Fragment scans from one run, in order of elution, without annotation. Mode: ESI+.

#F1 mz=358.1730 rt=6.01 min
112.1126 (9), 135.0800 (33), 135.0907 (7), 136.0859 (4), 153.0629 (7), 247.0970 (100), 248.1007 (11), 276.1238 (17), 276.1363 (5)

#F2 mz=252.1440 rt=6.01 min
53.0419 (5), 119.0879 (8), 121.0772 (5), 141.0524 (7), 142.0715 (4), 166.0897 (7), 170.1000 (11), 182.1071 (4), 194.0880 (4), 194.0972 (4), 196.1134 (20), 208.1142 (12), 209.1215 (9), 210.1277 (10), 222.1239 (13), 222.1359 (22), 223.1362 (23), 224.1448 (8), 236.1451 (100), 237.1529 (95), 238.1514 (11), 238.1635 (4)

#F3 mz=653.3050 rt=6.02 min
120.0805 (5), 146.0604 (57), 194.1546 (7), 205.0983 (6), 222.1500 (10), 233.0927 (100), 234.0960 (11), 240.1601 (9), 249.0878 (5), 269.1141 (7), 282.1130 (8), 295.0945 (4), 367.2039 (5), 369.1451 (12), 396.1570 (6), 414.1663 (66), 415.1693 (13)

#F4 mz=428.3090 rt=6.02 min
142.1230 (86), 143.1259 (5), 242.2121 (100), 243.2158 (11), 314.2387 (5)

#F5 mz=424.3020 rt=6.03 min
97.0662 (6), 112.1122 (100), 113.1148 (8), 121.0987 (8), 123.0778 (6), 137.0978 (6), 145.1061 (6), 161.1040 (6), 197.1180 (13), 198.1313 (7), 213.1256 (6), 256.7449 (8), 285.1367 (6), 295.2001 (7), 342.2046 (6), 364.1793 (6), 367.2041 (6), 372.2526 (6), 372.2706 (9), 389.2381 (6), 406.3038 (6), 407.2980 (10)

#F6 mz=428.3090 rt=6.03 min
142.1227 (89), 143.1266 (4), 242.2121 (100), 243.2162 (12), 314.2353 (6)

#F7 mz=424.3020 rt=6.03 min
97.0645 (8), 111.0532 (5), 112.1131 (100), 121.1043 (9), 123.0823 (13), 145.1047 (4), 159.1165 (4), 162.1229 (4), 197.1181 (8), 211.0934 (4), 365.1958 (8), 372.2510 (5), 406.2234 (4), 407.2320 (4), 407.2728 (5), 424.3070 (22)

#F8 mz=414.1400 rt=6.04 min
91.0542 (6), 118.0664 (34), 119.0734 (7), 120.0822 (8), 136.0735 (6), 146.0611 (100), 147.0648 (5), 182.0874 (5), 188.0690 (9), 236.1055 (4), 249.0884 (6), 249.1012 (4), 265.0879 (7), 398.1752 (5)

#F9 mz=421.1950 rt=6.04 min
100.0799 (21), 109.0633 (22), 112.1122 (100), 121.1045 (25), 123.0797 (23), 223.1795 (17), 223.1891 (22), 249.1240 (21), 253.1095 (24), 277.1502 (29), 293.1373 (23), 331.2025 (19), 333.2164 (37), 359.2316 (23), 363.1821 (37), 363.2190 (34), 372.2495 (19), 375.2238 (23), 403.2117 (60), 403.2978 (50), 404.2112 (33), 404.2903 (17)

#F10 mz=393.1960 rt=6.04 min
100.1145 (29), 112.1070 (31), 112.1150 (45), 123.0822 (31), 206.1351 (24), 207.1013 (21), 207.1100 (30), 221.1163 (19), 225.1150 (22), 251.1347 (50), 265.1410 (24), 277.1475 (26), 305.1727 (31), 305.2089 (47), 333.1658 (33), 333.1815 (19), 335.1901 (96), 349.2000 (19), 375.2118 (100), 375.2669 (37), 375.3037 (20), 376.1804 (20)

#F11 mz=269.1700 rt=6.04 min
187.1234 (100), 188.1289 (10)

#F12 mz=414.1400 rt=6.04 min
118.0632 (19), 118.0702 (23), 120.0827 (19), 123.0839 (12), 136.0769 (8), 146.0606 (100), 146.1164 (6), 150.1003 (6), 160.0811 (8), 188.0757 (8), 204.1833 (7), 228.1777 (5), 233.1057 (6), 236.1062 (8), 236.1149 (6), 265.0904 (9), 282.1148 (8), 285.1344 (5), 296.2051 (6), 323.1398 (7), 332.2299 (7), 396.2608 (7)

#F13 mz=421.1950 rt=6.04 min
109.0663 (31), 112.1111 (94), 123.0862 (34), 149.0221 (26), 207.0622 (57), 211.1391 (27), 227.1711 (25), 333.2016 (100), 359.2202 (67), 361.1729 (33), 363.1690 (26), 363.1912 (64), 363.2158 (26), 364.2805 (27), 366.2601 (27), 377.1997 (29), 403.1986 (60), 403.2144 (85), 403.2773 (55), 404.2184 (37), 404.2787 (64), 404.3091 (39)

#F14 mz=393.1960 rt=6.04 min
123.0812 (71), 139.1219 (36), 173.1344 (32), 224.1494 (32), 235.1337 (66), 249.1469 (35), 282.2048 (32), 290.1525 (33), 305.1745 (52), 305.2061 (31), 305.2256 (44), 307.1685 (33), 331.1903 (47), 335.1741 (37), 335.1897 (100), 375.1755 (36), 375.1972 (62), 375.2147 (55), 375.2831 (48), 376.1848 (41), 376.2234 (38), 376.2806 (79)

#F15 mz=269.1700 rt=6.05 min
187.1235 (100), 188.1268 (9)

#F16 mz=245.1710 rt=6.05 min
81.0448 (10), 95.0598 (4), 107.0603 (4), 143.0915 (4), 147.0948 (8), 163.1228 (100), 164.1303 (8), 164.1460 (5)

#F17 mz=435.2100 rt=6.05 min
112.1113 (56), 112.1173 (100), 123.0779 (31), 123.0871 (31), 193.0847 (32), 249.1116 (30), 307.1578 (32), 335.2473 (32), 347.1842 (29), 348.2003 (31), 353.2044 (32), 353.2414 (37), 373.1905 (34), 377.1904 (61), 399.3186 (31), 417.2271 (42), 417.2671 (40), 417.3123 (71), 418.2688 (36), 418.2936 (37), 418.3357 (36), 419.2630 (29)

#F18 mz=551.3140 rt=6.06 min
100.1144 (38), 107.0950 (26), 112.1114 (100), 113.1169 (26), 123.0786 (62), 123.0883 (48), 179.1041 (31), 197.1229 (35), 198.1631 (35), 219.1342 (35), 242.1906 (26), 283.1675 (38), 323.2342 (30), 329.1267 (29), 393.2203 (39), 427.2344 (31), 463.2420 (37), 464.2705 (37), 464.7609 (33), 474.3363 (34), 533.1865 (31), 533.3801 (49)

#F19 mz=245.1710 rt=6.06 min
81.0437 (7), 95.0620 (5), 105.0701 (5), 107.0639 (6), 135.0934 (5), 135.1054 (4), 146.1011 (4), 147.0912 (8), 149.1207 (4), 156.0897 (5), 161.1266 (5), 163.0901 (6), 163.1237 (100), 164.1138 (5), 164.1275 (20), 164.1411 (7), 172.1195 (7), 173.1111 (5), 174.1227 (4), 175.1144 (6)

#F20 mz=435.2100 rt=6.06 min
98.1030 (18), 112.1129 (43), 119.0871 (30), 123.0832 (29), 153.0953 (16), 193.0792 (16), 223.1153 (20), 271.1772 (21), 291.1529 (17), 335.2440 (25), 347.1795 (16), 347.2121 (19), 353.2417 (39), 375.1894 (22), 377.1908 (23), 401.2208 (16), 417.1871 (19), 417.2217 (28), 417.2427 (16), 417.3079 (100), 418.2691 (16), 418.3163 (23)

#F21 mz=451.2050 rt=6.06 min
112.0781 (23), 112.1140 (100), 123.0842 (24), 123.0904 (23), 193.0913 (30), 349.2034 (24), 356.1975 (23), 389.2335 (24), 393.1939 (33), 393.2312 (24), 394.1873 (24), 405.2107 (34), 405.2285 (60), 410.1853 (23), 416.3058 (22), 433.2241 (26), 433.3077 (66), 434.2037 (24), 434.2227 (23), 434.2586 (26), 434.3115 (33), 434.3407 (22)

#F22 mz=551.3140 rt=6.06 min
112.1130 (100), 123.0792 (43), 125.0603 (45), 138.1003 (35), 145.1017 (38), 220.1768 (36), 239.0962 (32), 297.1992 (45), 305.1894 (39), 359.2416 (49), 380.2737 (33), 403.7301 (33), 414.1973 (36), 427.3726 (44), 430.2233 (31), 479.2697 (41), 533.2552 (43), 533.2755 (45), 533.3676 (73), 534.2911 (48), 534.3490 (78), 534.3787 (32)

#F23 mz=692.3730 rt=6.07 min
674.3908 (100)

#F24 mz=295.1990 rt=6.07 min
83.0866 (5), 91.0545 (5), 93.0701 (7), 95.0611 (15), 95.0881 (9), 97.1080 (5), 107.0921 (8), 109.1042 (5), 119.0888 (12), 121.1145 (6), 123.0471 (7), 123.0828 (7), 150.0933 (5), 157.0947 (6), 168.1144 (5), 179.1513 (9), 201.1259 (5), 249.2338 (17), 250.2373 (6), 277.2291 (100), 278.2255 (9), 278.2357 (18)

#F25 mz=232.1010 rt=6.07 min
93.0813 (40), 119.0863 (38), 123.0865 (55), 131.0919 (75), 134.0975 (45), 135.0833 (41), 137.1072 (37), 143.0885 (38), 145.1006 (85), 146.0995 (44), 147.1219 (69), 157.1031 (41), 159.1209 (100), 160.1096 (82), 161.1099 (47), 173.0997 (57), 173.1332 (42), 175.1212 (43), 175.1446 (45), 190.0865 (36), 217.1802 (37), 226.1605 (47)

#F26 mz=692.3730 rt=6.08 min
692.2946 (1), 692.3874 (100), 692.4639 (2)

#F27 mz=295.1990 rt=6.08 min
79.0534 (10), 81.0715 (17), 95.0472 (9), 110.0996 (9), 119.0869 (11), 120.0884 (10), 121.1018 (15), 123.0815 (19), 133.1042 (12), 151.0814 (9), 161.0944 (10), 163.1161 (8), 165.1293 (11), 170.1063 (8), 179.1489 (10), 183.1146 (8), 202.0576 (9), 214.1207 (9), 249.2337 (18), 277.2255 (100), 277.2359 (26), 278.2278 (11)

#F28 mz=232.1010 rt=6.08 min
91.0562 (88), 93.0711 (96), 105.0708 (91), 115.0583 (64), 119.0868 (86), 131.0865 (46), 133.1021 (51), 135.1064 (51), 143.0851 (57), 145.1015 (47), 146.0934 (48), 147.0828 (83), 157.1041 (61), 158.1125 (48), 159.1130 (46), 159.1214 (100), 160.1151 (87), 160.1257 (47), 176.1417 (58), 187.1407 (57), 217.0864 (45), 217.0976 (66)

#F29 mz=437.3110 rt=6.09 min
95.0891 (5), 112.1123 (8), 151.1229 (5), 165.1339 (10), 165.1435 (10), 175.1158 (5), 187.1512 (6), 193.0864 (7), 319.2397 (63), 320.2461 (11), 326.1974 (6), 337.2501 (93), 338.2416 (7), 338.2577 (11), 355.2578 (100), 356.2622 (20), 356.2760 (7), 419.2076 (6), 419.2419 (11), 419.3245 (6), 419.3414 (7), 420.2647 (6)

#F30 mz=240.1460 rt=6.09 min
91.0590 (10), 95.0835 (36), 95.0907 (27), 128.0639 (7), 144.0824 (8), 152.1157 (6), 157.1026 (8), 182.1004 (19), 184.1121 (20), 184.1250 (7), 196.1124 (38), 196.1269 (14), 197.1151 (24), 198.0949 (20), 199.1482 (9), 210.1267 (55), 211.1366 (100), 212.1407 (15), 224.1413 (23), 224.1521 (16), 225.1485 (43), 238.1560 (11)

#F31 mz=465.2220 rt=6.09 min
112.1115 (97), 137.0456 (100), 137.0998 (38), 138.0359 (35), 212.1733 (42), 237.1564 (33), 316.1737 (65), 333.2314 (31), 354.2461 (35), 377.2301 (78), 403.2432 (82), 405.1921 (31), 406.2419 (34), 407.2423 (39), 447.2396 (79), 447.2870 (47), 447.3186 (53), 447.3390 (34), 448.2715 (39), 448.3011 (54), 448.3195 (53), 448.3384 (54)

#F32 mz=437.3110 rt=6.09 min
112.1129 (13), 151.1200 (5), 165.1384 (14), 295.1635 (4), 319.2396 (54), 320.2450 (8), 337.2490 (81), 338.2462 (7), 338.2617 (7), 355.2596 (100), 356.2652 (18), 377.1987 (4), 419.3264 (6), 420.3275 (4)

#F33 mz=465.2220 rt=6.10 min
112.1135 (100), 123.0826 (21), 135.0807 (26), 137.0450 (48), 140.1116 (21), 251.0877 (18), 263.1623 (29), 277.1890 (19), 277.2331 (17), 279.1206 (21), 301.2047 (19), 311.1751 (19), 338.2085 (18), 361.1985 (16), 405.2285 (28), 407.2322 (19), 447.2340 (32), 447.2586 (19), 447.2943 (20), 447.3278 (36), 448.2469 (21), 448.2997 (34)

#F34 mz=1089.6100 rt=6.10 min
147.0655 (5), 293.1246 (5), 305.0893 (5), 323.0984 (5), 405.3524 (12), 406.3564 (4), 423.3619 (100), 424.3660 (26), 441.3741 (14), 569.4265 (4), 581.3846 (19), 582.3878 (7), 599.3959 (16), 600.3987 (4), 763.4678 (4), 943.5250 (15), 944.5339 (8)

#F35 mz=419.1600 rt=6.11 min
175.0156 (100), 176.0191 (5), 227.0472 (9), 231.0777 (46), 232.0883 (5), 289.0498 (15), 327.0996 (5), 345.1122 (26), 346.1128 (4)

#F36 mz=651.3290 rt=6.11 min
112.1127 (26), 146.0604 (66), 146.0700 (38), 161.1015 (37), 177.0991 (24), 210.1539 (28), 211.1437 (27), 211.1584 (28), 226.1578 (31), 233.0935 (42), 369.1479 (41), 386.1720 (26), 414.1667 (100), 473.3373 (26), 512.2123 (25), 565.0714 (27), 596.3910 (26), 600.3561 (28), 606.1464 (34), 634.3069 (35), 634.4185 (57), 642.9100 (36)

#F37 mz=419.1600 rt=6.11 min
175.0159 (100), 227.0480 (10), 231.0782 (52), 289.0483 (17), 345.1098 (27)

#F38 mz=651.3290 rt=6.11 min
93.0754 (59), 112.1137 (47), 146.0603 (39), 167.1509 (34), 233.0911 (59), 247.1035 (58), 281.1002 (52), 364.1934 (36), 366.2279 (34), 384.1873 (41), 414.1692 (100), 414.1942 (46), 442.2628 (35), 471.2382 (63), 485.1987 (38), 508.2741 (36), 559.3154 (36), 633.3732 (48), 633.4109 (56), 634.2595 (43), 634.3785 (56), 634.4064 (99)

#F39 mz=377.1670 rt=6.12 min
97.0635 (15), 112.1101 (16), 112.1165 (23), 122.1040 (15), 123.0824 (29), 203.1102 (25), 204.1364 (14), 275.1581 (39), 278.1885 (15), 280.1369 (15), 289.1794 (100), 295.1518 (46), 315.1928 (25), 316.2096 (17), 319.1457 (20), 333.2136 (14), 341.1958 (14), 348.2686 (18), 359.1537 (16), 359.1830 (38), 359.2109 (25), 359.2720 (29)

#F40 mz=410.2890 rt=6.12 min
112.1087 (100), 112.1193 (38), 121.1047 (39), 123.0799 (58), 139.0740 (30), 198.1863 (75), 202.1305 (28), 210.1444 (30), 211.1363 (40), 221.1180 (34), 224.2001 (45), 323.1683 (27), 328.1842 (59), 328.2015 (33), 349.2423 (38), 350.2108 (29), 351.2211 (27), 392.3114 (32), 392.3273 (38), 393.2415 (66), 393.2851 (31), 410.2945 (35)

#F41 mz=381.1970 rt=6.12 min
109.1010 (13), 111.0831 (8), 112.1118 (21), 123.0845 (12), 197.0882 (7), 230.1212 (9), 237.1510 (9), 241.1520 (10), 255.2573 (9), 279.1916 (9), 283.1292 (10), 293.1773 (11), 300.1675 (15), 307.1975 (10), 319.2322 (11), 323.1941 (7), 336.2249 (11), 363.1762 (7), 363.2119 (15), 363.2268 (10), 363.2980 (15), 381.1932 (100)

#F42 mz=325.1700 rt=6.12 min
105.0717 (72), 107.0843 (45), 107.0908 (36), 114.0891 (30), 123.0801 (42), 135.0842 (29), 141.0400 (34), 155.0228 (44), 159.0855 (29), 161.0992 (51), 163.1143 (55), 171.0418 (37), 195.1940 (30), 227.1320 (33), 231.1885 (32), 235.2159 (36), 243.1498 (61), 243.1608 (34), 244.1448 (43), 265.0654 (34), 267.1587 (39), 325.1713 (100)

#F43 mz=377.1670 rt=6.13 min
112.1136 (54), 119.0915 (36), 123.0822 (35), 137.0991 (33), 138.0899 (35), 138.1015 (41), 205.0837 (42), 247.2165 (40), 249.1120 (48), 249.1538 (31), 275.1590 (35), 289.1726 (72), 289.1832 (100), 290.1823 (53), 295.1424 (43), 295.2072 (35), 296.2426 (35), 315.1857 (39), 317.1766 (42), 319.1492 (39), 319.1888 (38), 359.2115 (47)

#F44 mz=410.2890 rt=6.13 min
107.0858 (26), 109.1013 (21), 112.1111 (100), 112.1197 (50), 113.1230 (23), 114.0914 (30), 116.1104 (24), 123.0844 (37), 137.0999 (25), 151.1100 (22), 166.1220 (25), 198.1868 (48), 290.2580 (23), 292.2311 (22), 296.2252 (46), 297.2312 (23), 322.2206 (26), 328.2470 (29), 331.2170 (25), 351.2219 (26), 392.3348 (43), 393.2795 (23)

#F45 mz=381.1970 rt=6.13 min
112.1127 (39), 113.0603 (18), 123.0853 (24), 133.1132 (20), 135.0818 (33), 151.0728 (22), 161.0972 (20), 197.1104 (25), 215.1582 (24), 221.1123 (19), 224.0970 (18), 237.1443 (17), 246.1065 (26), 282.1439 (19), 300.0272 (18), 309.2375 (17), 319.2226 (23), 321.1784 (46), 324.9859 (22), 363.2141 (63), 363.2709 (20), 381.1983 (100)

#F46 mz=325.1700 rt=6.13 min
82.9076 (68), 83.0857 (71), 91.0535 (50), 95.0515 (64), 95.0888 (94), 111.0821 (51), 112.1219 (76), 114.0725 (76), 120.0837 (51), 123.0789 (100), 123.1181 (60), 133.1007 (60), 134.0791 (49), 138.0987 (50), 145.1048 (56), 150.0898 (54), 163.1089 (52), 199.0497 (53), 213.1408 (57), 262.1210 (57), 307.2049 (74), 308.3006 (59)

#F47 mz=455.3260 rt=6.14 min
107.0859 (5), 109.1030 (7), 119.0869 (10), 133.1029 (8), 135.1163 (7), 147.1167 (12), 149.1330 (7), 161.1330 (6), 173.1332 (7), 175.1482 (16), 187.1487 (10), 189.1643 (14), 203.1797 (10), 213.1651 (6), 231.1750 (14), 249.1862 (9), 419.3330 (12), 425.3417 (25), 426.3377 (5), 437.3416 (100), 438.3429 (22), 438.3586 (8)

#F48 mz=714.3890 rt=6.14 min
310.1518 (90), 454.6920 (51), 578.2921 (100), 655.3027 (51), 696.9243 (67), 697.2766 (61), 697.4355 (72)

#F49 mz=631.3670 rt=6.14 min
419.3353 (5), 437.3407 (100), 438.3468 (22), 455.3523 (90), 456.3598 (20), 613.3629 (8), 613.3854 (8)

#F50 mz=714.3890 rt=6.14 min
139.0869 (51), 152.0787 (54), 184.0820 (58), 339.2257 (72), 419.2329 (97), 429.2650 (52), 435.1839 (56), 477.3660 (100), 484.7374 (52), 507.9277 (61), 581.4572 (99), 583.3295 (53), 599.3896 (76), 609.6262 (73), 638.2782 (71), 674.3524 (94), 683.9802 (57), 696.3016 (52), 696.3577 (69), 696.4366 (61), 697.3262 (86), 705.8333 (53)

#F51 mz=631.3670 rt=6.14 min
425.3447 (4), 437.3410 (100), 438.3459 (29), 455.3522 (94), 456.3551 (28), 456.3759 (4), 613.3740 (18), 614.3670 (5), 614.3893 (4)

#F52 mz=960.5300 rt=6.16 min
191.1798 (43), 192.1907 (11), 422.3527 (11), 439.3526 (30), 440.3609 (29), 455.3491 (16), 456.3507 (36), 456.3705 (13), 457.3653 (100), 458.3668 (95), 458.3916 (12), 474.3696 (12), 475.3770 (33), 476.3785 (32), 615.3875 (18), 616.3918 (56), 633.3904 (12), 634.3990 (28), 651.4105 (19), 652.4116 (25), 814.4578 (22), 815.4725 (11)

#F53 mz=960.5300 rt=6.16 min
191.1793 (38), 192.1848 (12), 422.3547 (12), 438.3430 (9), 439.3557 (28), 440.3617 (30), 456.3539 (27), 456.3694 (9), 457.3663 (100), 458.3698 (89), 474.3664 (12), 475.3728 (19), 475.3906 (10), 476.3793 (30), 615.3921 (21), 616.3931 (32), 617.3990 (11), 633.3969 (12), 634.4036 (29), 652.4087 (15), 814.4696 (22), 960.5182 (19)

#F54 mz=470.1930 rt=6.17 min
105.0341 (40), 108.0449 (14), 108.0811 (14), 112.1129 (10), 126.0547 (10), 190.1235 (9), 208.1342 (16), 248.0904 (8), 330.1715 (8), 452.2059 (100), 453.2092 (25)

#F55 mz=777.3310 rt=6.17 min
183.0546 (9), 183.0633 (5), 201.0657 (10), 218.0918 (10), 251.0799 (7), 269.0912 (99), 270.0969 (14), 331.1421 (4), 416.1656 (8), 515.2318 (50), 516.2260 (9), 560.2503 (36), 561.2557 (15), 577.2733 (7), 759.3410 (4), 777.3362 (100)

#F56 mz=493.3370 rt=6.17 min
112.1096 (66), 112.1144 (45), 112.1219 (55), 123.0815 (44), 219.1467 (54), 237.1592 (33), 257.1263 (28), 264.1530 (38), 321.1358 (34), 348.2388 (28), 393.2847 (50), 405.2722 (53), 411.2881 (85), 433.1873 (28), 433.2136 (62), 435.2529 (34), 448.1961 (29), 475.2385 (45), 475.2651 (56), 475.3190 (62), 476.2847 (100), 476.3184 (48)

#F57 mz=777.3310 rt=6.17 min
183.0547 (11), 201.0706 (8), 218.0921 (7), 251.0824 (7), 269.0927 (100), 270.0939 (5), 270.1049 (4), 398.1496 (9), 416.1567 (5), 515.2280 (38), 516.2293 (10), 516.2448 (4), 560.2525 (35), 561.2659 (4), 577.2781 (8), 759.3452 (5), 777.3358 (97)

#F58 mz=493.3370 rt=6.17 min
112.1134 (100), 112.1228 (32), 123.0807 (60), 229.1848 (34), 251.1198 (26), 282.1408 (27), 364.2331 (45), 393.2795 (47), 394.2916 (30), 404.3054 (33), 405.2463 (40), 411.2877 (89), 411.3045 (42), 431.1998 (28), 433.2513 (29), 435.1950 (30), 475.3190 (39), 476.2312 (28), 476.2605 (63), 476.2919 (44), 476.3111 (56), 477.3835 (32)

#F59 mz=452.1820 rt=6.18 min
77.0406 (6), 80.0511 (8), 98.0608 (5), 105.0345 (100), 108.0440 (31), 108.0816 (14), 110.0973 (5), 112.1126 (27), 126.0545 (19), 126.0606 (15), 127.0457 (5), 137.1012 (5), 190.1185 (12), 190.1262 (6), 208.1341 (21), 230.0792 (5), 248.0933 (18), 330.1708 (6), 365.2287 (6), 434.2867 (6), 435.2773 (11), 435.3354 (8)

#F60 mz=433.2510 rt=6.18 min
107.0902 (34), 111.0813 (35), 112.1127 (90), 112.1187 (57), 123.0772 (48), 124.1156 (34), 147.1191 (60), 175.0968 (34), 204.1324 (34), 205.1546 (36), 216.1842 (47), 320.7137 (43), 361.7904 (40), 371.2008 (50), 389.2341 (47), 390.2396 (34), 415.2102 (100), 415.2985 (83), 416.2105 (78), 416.2537 (79), 416.2836 (69), 416.3036 (33)

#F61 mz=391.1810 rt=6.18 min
113.1150 (25), 133.1027 (35), 205.0827 (34), 207.1015 (26), 208.1673 (27), 235.1303 (28), 251.1215 (29), 265.1398 (26), 289.1734 (51), 303.1830 (30), 303.1969 (35), 309.2193 (47), 318.2135 (28), 329.1746 (27), 329.2081 (25), 331.1544 (33), 333.1675 (100), 333.1805 (42), 346.2027 (32), 346.2396 (35), 347.2187 (35), 351.1823 (29)

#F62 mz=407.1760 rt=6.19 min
112.1128 (79), 123.0830 (37), 124.0896 (39), 159.1163 (39), 193.1348 (57), 219.1059 (40), 229.1402 (34), 279.1605 (36), 291.1644 (43), 309.1414 (47), 347.1823 (71), 347.2696 (38), 349.1669 (41), 349.2025 (100), 361.2009 (43), 363.2141 (39), 389.1930 (50), 389.2106 (91), 389.2348 (90), 389.2943 (62), 390.2323 (68), 390.2784 (39)

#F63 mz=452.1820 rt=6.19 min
105.0275 (26), 105.0346 (100), 108.0460 (54), 108.0823 (28), 112.1114 (42), 123.0390 (10), 126.0560 (29), 151.0790 (10), 180.1385 (15), 190.1232 (14), 190.1339 (15), 208.1328 (20), 208.1421 (13), 248.0939 (9), 295.1597 (10), 295.7648 (15), 330.1726 (10), 365.2260 (11), 395.2432 (15), 434.2729 (16), 434.2927 (9), 435.2274 (12)

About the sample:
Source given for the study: cover crops
Preparation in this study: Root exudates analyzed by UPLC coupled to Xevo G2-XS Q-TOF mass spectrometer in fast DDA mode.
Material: root exudate
Study: CoverCrop RootExudates LCMS/MS DDA
Tags: cover crops
Accession: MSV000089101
